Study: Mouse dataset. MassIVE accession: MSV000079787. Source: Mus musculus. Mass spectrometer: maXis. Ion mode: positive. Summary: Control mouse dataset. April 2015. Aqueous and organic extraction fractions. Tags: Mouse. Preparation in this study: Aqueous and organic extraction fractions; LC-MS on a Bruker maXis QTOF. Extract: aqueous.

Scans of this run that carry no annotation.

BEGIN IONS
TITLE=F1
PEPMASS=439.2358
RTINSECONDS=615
355.2166 8
338.2080 26
337.2031 100
321.2099 6
320.1992 16
319.1933 74
303.2059 5
286.9847 5
263.2310 5
112.9896 5
END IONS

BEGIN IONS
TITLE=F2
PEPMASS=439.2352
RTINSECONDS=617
355.2181 11
339.2048 5
338.2060 22
337.2035 100
325.2128 7
323.2239 5
320.1955 22
319.1935 76
302.0806 5
288.9200 5
END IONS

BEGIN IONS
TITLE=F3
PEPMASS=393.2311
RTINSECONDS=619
391.2516 18
337.2014 31
303.1828 100
302.0013 20
286.1802 27
285.1757 64
267.1618 86
154.9868 20
150.9379 18
130.9975 23
END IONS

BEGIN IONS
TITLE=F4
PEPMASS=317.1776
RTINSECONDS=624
317.1793 100
315.1633 11
196.9169 15
163.0145 9
154.0304 11
153.0209 10
128.9869 11
123.1146 11
110.9734 14
109.0291 9
END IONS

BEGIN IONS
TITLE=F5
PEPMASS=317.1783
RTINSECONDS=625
317.1811 100
254.0564 11
251.0990 10
221.0872 14
211.0997 10
209.0804 10
206.9075 10
162.1313 10
145.1003 13
110.9757 23
END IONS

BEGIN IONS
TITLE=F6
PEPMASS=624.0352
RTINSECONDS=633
622.0286 100
558.0193 4
540.0065 13
477.9868 5
END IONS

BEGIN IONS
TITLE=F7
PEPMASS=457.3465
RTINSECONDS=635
457.3495 100
389.1447 11
337.2030 17
331.2256 17
319.1918 40
313.2082 30
295.1910 12
293.1782 14
167.0183 18
149.0149 12
END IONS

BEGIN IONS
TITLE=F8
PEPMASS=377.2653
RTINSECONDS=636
377.2621 12
330.2008 10
329.1974 35
324.1874 6
312.1888 14
311.1890 100
295.1866 8
293.1779 95
165.9115 6
133.0322 6
END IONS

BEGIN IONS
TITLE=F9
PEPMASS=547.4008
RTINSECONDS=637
545.4017 19
478.3235 8
330.2074 9
329.1997 28
313.1920 9
312.1926 23
311.1891 100
294.1836 14
293.1776 88
184.0769 8
END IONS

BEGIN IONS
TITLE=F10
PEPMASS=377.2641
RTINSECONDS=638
377.2658 12
329.2002 21
329.0720 8
314.2017 10
313.2112 8
312.1112 7
311.1887 100
293.1782 85
226.9736 8
108.0049 7
END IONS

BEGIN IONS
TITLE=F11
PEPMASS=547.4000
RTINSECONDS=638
545.4121 24
461.2527 12
329.2050 35
312.1933 33
311.1884 100
294.1785 39
293.1787 74
192.8827 11
189.0461 11
130.9811 12
END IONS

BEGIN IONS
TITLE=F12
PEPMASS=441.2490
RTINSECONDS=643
395.2488 11
357.2261 15
343.2290 13
340.2214 15
339.2195 100
337.2105 14
322.2124 20
321.2094 75
320.7171 10
318.9268 11
END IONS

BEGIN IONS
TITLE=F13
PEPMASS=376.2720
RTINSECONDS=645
357.2296 26
340.2221 43
339.2209 91
329.1953 29
322.2112 26
321.2099 100
244.1458 41
223.0472 52
149.0077 32
131.0011 38
END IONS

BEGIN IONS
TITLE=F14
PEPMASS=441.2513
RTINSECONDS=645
395.2469 14
363.2513 9
357.2310 38
341.2276 15
340.2242 33
339.2193 94
322.2124 21
321.2080 100
321.0521 8
316.0649 8
END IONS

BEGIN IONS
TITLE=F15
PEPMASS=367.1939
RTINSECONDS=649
367.1925 100
281.1740 11
259.0975 8
210.0492 9
209.0453 10
192.0458 9
147.0556 9
131.0849 9
119.0148 9
104.9996 12
END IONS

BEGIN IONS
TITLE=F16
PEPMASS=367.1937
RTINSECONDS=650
367.1931 100
323.2296 8
249.0844 12
209.0433 13
170.0213 8
153.0187 8
133.0336 11
117.0695 8
105.0673 8
97.9664 9
END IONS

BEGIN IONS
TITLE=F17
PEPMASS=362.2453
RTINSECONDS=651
357.2311 19
339.2201 100
338.2054 22
337.2028 52
321.2089 37
319.1906 68
299.1456 19
223.0595 19
131.0903 19
105.0687 18
END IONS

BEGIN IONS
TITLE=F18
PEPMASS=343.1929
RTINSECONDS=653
343.1941 62
338.2097 22
337.2046 100
321.2264 18
320.1994 31
319.1931 87
303.2131 16
193.0540 10
110.9808 10
105.0724 13
END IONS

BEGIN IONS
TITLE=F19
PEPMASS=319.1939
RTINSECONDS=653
319.1945 100
262.1199 7
239.0932 10
221.0793 6
197.0510 6
128.9830 6
121.0979 6
110.9997 6
110.9738 9
97.9649 10
END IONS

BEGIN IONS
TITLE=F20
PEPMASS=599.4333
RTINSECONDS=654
355.2153 11
339.2086 5
338.2062 25
337.2032 100
320.1960 18
319.1939 78
END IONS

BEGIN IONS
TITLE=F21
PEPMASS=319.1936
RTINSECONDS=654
319.1936 100
207.1710 7
185.0880 8
175.1454 10
168.0500 7
135.1200 10
121.1000 10
119.0824 6
119.0159 6
110.9750 11
END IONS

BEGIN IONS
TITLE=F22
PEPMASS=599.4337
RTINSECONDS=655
355.2142 6
338.2070 22
337.2049 100
320.1972 14
319.1945 83
END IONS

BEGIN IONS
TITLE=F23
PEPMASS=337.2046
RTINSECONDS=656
337.2035 76
319.1953 100
199.0049 25
189.0048 28
182.9947 25
174.9898 26
170.9938 45
153.0154 30
143.0012 25
142.9849 22
END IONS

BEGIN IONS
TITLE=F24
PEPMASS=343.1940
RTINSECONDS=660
343.1956 31
338.2101 21
337.2023 100
321.2284 14
320.1973 20
319.1947 55
304.2144 13
303.2195 18
295.1508 14
153.0258 13
END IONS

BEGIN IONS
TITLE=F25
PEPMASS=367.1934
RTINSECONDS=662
367.1955 13
339.2107 9
338.2092 28
337.2038 93
325.2145 9
321.2304 8
320.1953 37
319.1941 100
317.1804 10
262.1134 9
END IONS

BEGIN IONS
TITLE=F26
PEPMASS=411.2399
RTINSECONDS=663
367.1959 12
355.2202 13
338.2110 19
337.2031 100
329.1440 20
323.2048 13
320.1907 23
319.1924 56
239.0875 12
131.0001 26
END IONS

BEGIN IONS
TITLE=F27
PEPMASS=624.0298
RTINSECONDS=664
622.0292 100
540.0058 16
477.9899 6
END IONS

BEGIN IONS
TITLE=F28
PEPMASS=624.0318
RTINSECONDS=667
622.0281 100
558.0189 5
540.0059 13
477.9898 4
END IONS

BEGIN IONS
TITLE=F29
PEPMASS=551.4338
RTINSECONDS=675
478.3228 17
349.2406 13
349.2199 8
332.2179 26
331.2165 64
314.2091 21
313.2049 100
296.1955 13
295.1938 57
257.2457 14
END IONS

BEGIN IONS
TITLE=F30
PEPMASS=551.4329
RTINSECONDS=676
339.2212 12
337.2038 13
333.2206 10
332.2175 20
331.2137 100
314.2084 19
313.2049 71
296.1991 18
295.1942 79
257.2477 19
END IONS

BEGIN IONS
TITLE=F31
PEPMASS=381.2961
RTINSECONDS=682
360.2443 30
342.2361 21
333.2111 17
332.2092 27
331.2167 67
315.2421 21
314.2021 37
313.2024 100
296.1956 18
295.1953 87
END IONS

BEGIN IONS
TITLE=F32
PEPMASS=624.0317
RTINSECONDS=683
622.0281 100
558.0165 6
540.0034 16
477.9922 4
393.9674 4
END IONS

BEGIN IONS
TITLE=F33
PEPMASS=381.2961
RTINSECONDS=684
360.2483 25
342.2411 14
332.2191 16
331.2188 71
315.2375 12
314.2090 12
313.2030 100
297.2334 14
296.1935 18
295.1927 63
END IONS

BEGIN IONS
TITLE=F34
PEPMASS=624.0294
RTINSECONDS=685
622.0290 100
558.0162 5
540.0065 14
477.9876 7
END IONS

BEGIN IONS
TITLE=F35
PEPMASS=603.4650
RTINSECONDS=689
358.2354 5
357.2293 17
340.2227 23
339.2200 100
337.2066 8
323.2112 5
322.2115 8
321.2101 62
319.1916 6
END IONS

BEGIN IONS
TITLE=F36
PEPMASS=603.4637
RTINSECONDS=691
357.2292 25
340.2226 31
339.2195 100
322.2124 17
321.2101 83
END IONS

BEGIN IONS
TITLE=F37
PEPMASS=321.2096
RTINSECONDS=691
321.2067 100
273.1419 14
245.0990 17
211.1430 15
163.1506 14
139.1159 11
135.0321 11
125.0967 13
110.9745 17
97.0968 16
END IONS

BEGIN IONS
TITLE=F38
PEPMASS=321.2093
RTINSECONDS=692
321.2076 100
316.8967 12
225.0613 13
199.0646 14
195.0666 12
163.1474 11
135.1168 19
121.0983 12
111.0814 18
110.9759 18
END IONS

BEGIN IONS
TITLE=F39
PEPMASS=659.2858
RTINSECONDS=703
659.2859 100
544.0164 13
497.2409 13
457.6967 12
420.0763 18
358.1738 13
321.2221 19
312.0830 12
180.9927 12
132.0012 13
END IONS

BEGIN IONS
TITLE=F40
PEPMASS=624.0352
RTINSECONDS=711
622.0287 100
558.0149 6
540.0056 14
477.9876 5
END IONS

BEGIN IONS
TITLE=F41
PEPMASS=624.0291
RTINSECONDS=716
622.0294 100
558.0168 5
540.0070 17
477.9891 6
393.9684 4
END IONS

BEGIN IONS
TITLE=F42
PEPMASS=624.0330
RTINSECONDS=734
622.0291 100
540.0046 13
477.9894 6
END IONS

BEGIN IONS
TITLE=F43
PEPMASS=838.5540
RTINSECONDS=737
838.5547 36
835.6631 27
780.4847 25
779.4786 47
778.5896 40
656.4921 47
655.4886 92
652.5987 51
184.0716 100
146.9794 32
END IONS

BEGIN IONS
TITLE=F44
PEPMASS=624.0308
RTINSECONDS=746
622.0283 100
540.0065 15
477.9895 6
393.9687 4
END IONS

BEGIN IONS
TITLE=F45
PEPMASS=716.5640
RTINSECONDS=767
538.5003 13
536.5059 21
536.4990 17
519.4963 16
518.4902 31
282.2823 23
265.2713 16
264.2689 100
252.2711 37
184.0704 38
END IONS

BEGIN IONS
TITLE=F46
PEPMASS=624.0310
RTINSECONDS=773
622.0285 100
558.0159 5
540.0049 14
477.9869 5
393.9712 4
END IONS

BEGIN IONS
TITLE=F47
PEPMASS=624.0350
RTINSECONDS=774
622.0290 100
558.0169 4
540.0072 15
477.9924 6
475.9981 5
END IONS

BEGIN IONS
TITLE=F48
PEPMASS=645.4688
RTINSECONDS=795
645.4661 100
643.4622 6
543.4509 6
520.5231 6
390.2685 6
390.2332 8
389.2305 7
335.2247 8
334.2039 11
333.2065 11
END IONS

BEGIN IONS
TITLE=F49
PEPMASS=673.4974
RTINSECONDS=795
673.4988 100
671.5023 10
671.4695 18
670.4711 15
394.9969 8
336.2274 11
335.2141 14
333.1993 12
201.1259 8
194.0206 9
END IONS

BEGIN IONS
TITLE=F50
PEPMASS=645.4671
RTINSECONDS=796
645.4660 100
643.4545 9
533.3605 4
505.2619 4
504.3139 4
391.2457 9
389.2322 19
334.2091 4
333.1972 23
147.0197 4
END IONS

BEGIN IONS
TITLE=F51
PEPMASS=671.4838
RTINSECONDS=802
671.4850 100
409.9933 13
392.2457 9
391.2382 11
389.2297 30
337.2457 11
335.2098 11
333.2023 32
107.0927 11
101.0669 9
END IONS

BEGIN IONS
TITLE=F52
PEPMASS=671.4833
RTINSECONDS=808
671.4848 100
669.9392 11
533.3899 13
488.1633 11
463.9006 14
390.2226 16
351.7922 11
333.2030 75
293.0080 12
282.8132 13
END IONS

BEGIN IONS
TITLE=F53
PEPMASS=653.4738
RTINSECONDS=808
653.4682 100
633.3786 14
412.9242 12
340.2824 14
333.8952 13
316.1893 13
282.2813 12
264.2901 14
240.1364 14
135.0809 12
END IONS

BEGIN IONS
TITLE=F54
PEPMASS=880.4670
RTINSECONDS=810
880.4750 25
810.6166 10
780.5400 15
736.4561 11
625.9722 12
536.2417 11
502.3344 13
306.9765 34
305.9787 100
104.1067 19
END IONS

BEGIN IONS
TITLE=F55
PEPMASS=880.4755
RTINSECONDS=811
880.4723 38
878.4980 14
624.2308 17
623.4902 16
505.3112 14
307.9834 26
305.9804 100
283.0174 19
184.0762 24
104.1023 15
END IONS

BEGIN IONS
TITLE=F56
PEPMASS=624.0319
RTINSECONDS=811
622.0301 100
540.0068 15
477.9883 6
413.9754 4
END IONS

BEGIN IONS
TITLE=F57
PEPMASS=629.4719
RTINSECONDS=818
629.4741 100
546.3448 8
501.7783 8
374.2411 9
373.2328 24
339.2838 8
334.7320 11
317.2070 26
164.9158 8
132.9818 8
END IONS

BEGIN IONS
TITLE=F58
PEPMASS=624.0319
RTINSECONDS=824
622.0291 100
558.0121 5
540.0070 17
477.9878 6
393.9692 4
END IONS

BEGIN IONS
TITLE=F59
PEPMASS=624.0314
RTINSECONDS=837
622.0283 100
558.0167 6
540.0064 11
477.9883 4
END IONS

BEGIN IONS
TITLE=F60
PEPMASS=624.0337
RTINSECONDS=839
622.0293 100
540.0062 15
477.9911 7
END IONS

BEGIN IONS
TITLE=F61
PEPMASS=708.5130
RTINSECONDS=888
664.4605 40
663.5493 16
663.4505 100
608.3936 40
607.3904 64
552.3363 38
551.3298 84
496.2709 23
495.2673 66
439.2037 18
END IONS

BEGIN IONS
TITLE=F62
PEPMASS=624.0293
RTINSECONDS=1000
622.0295 100
558.0155 5
540.0040 13
477.9861 5
393.9694 5
END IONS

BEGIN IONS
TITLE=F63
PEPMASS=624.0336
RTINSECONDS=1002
622.0289 100
558.0147 4
540.0054 14
477.9890 6
END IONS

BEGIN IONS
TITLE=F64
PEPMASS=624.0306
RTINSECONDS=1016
622.0292 100
540.0048 12
477.9885 5
END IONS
